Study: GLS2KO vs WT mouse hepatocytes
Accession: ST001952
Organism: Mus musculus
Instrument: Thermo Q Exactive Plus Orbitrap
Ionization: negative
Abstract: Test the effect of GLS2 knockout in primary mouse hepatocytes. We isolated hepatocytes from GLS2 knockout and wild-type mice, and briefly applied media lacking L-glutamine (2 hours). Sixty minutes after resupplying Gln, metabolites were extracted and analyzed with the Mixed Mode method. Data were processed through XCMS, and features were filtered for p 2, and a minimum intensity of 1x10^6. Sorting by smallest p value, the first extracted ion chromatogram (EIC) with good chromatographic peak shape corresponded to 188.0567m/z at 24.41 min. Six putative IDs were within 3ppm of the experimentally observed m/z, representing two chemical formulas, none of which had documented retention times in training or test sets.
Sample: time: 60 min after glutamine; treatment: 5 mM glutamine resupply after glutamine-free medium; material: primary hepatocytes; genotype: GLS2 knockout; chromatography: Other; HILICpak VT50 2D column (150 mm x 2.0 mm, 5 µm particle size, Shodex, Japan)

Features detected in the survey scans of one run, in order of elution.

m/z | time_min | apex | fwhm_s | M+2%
145.914 | 9.07 | 1.2e5 | 9 | -
111.020 | 9.07 | 1.1e5 | 47 | -
145.037 | 9.07 | 1.1e5 | 14 | -
145.086 | 9.07 | 1.1e5 | 4 | -
126.885 | 9.07 | 7.9e4 | 22 | -
126.925 | 9.07 | 7.5e4 | 5 | -
127.602 | 9.07 | 7.5e4 | 7 | -
126.214 | 9.07 | 7.3e4 | 9 | -
212.731 | 9.07 | 6.6e4 | 13 | -
145.036 | 9.07 | 3.8e4 | 10 | -
108.046 | 9.07 | 3.1e4 | 30 | -
144.032 | 9.07 | 3.0e4 | 3 | -
112.015 | 9.07 | 3.0e4 | 22 | -
267.000 | 9.09 | 2.2e5 | 26 | -
131.046 | 9.09 | 6.1e4 | 8 | -
121.052 | 9.09 | 3.4e4 | 49 | -
101.072 | 9.10 | 1.8e5 | 14 | -
295.960 | 9.10 | 1.7e5 | 40 | -
113.108 | 9.10 | 9.6e4 | 4 | -
213.367 | 9.10 | 9.1e4 | 5 | -
99.050 | 9.10 | 8.2e4 | 5 | -
214.047 | 9.10 | 7.3e4 | 22 | -
127.198 | 9.10 | 4.9e4 | 5 | -
530.994 | 9.10 | 4.2e4 | 16 | -
312.546 | 9.10 | 3.8e4 | 9 | -
785.195 | 9.10 | 3.7e4 | 16 | -
85.084 | 9.10 | 3.3e4 | 5 | -
159.043 | 9.10 | 3.2e4 | 7 | -
268.997 | 9.12 | 6.9e4 | 27 | -
158.047 | 9.12 | 5.0e4 | 43 | -
450.092 | 9.12 | 4.9e4 | 23 | -
126.925 | 9.12 | 4.2e4 | 19 | -
200.076 | 9.13 | 3.2e4 | 15 | -
68.014 | 9.14 | 2.3e5 | 3 | -
144.217 | 9.14 | 1.3e5 | 18 | -
367.124 | 9.14 | 4.1e4 | 12 | -
145.098 | 9.14 | 3.8e4 | 11 | -
155.083 | 9.14 | 3.0e4 | 19 | -
127.255 | 9.14 | 3.0e4 | 15 | -
145.242 | 9.17 | 1.4e5 | 7 | -
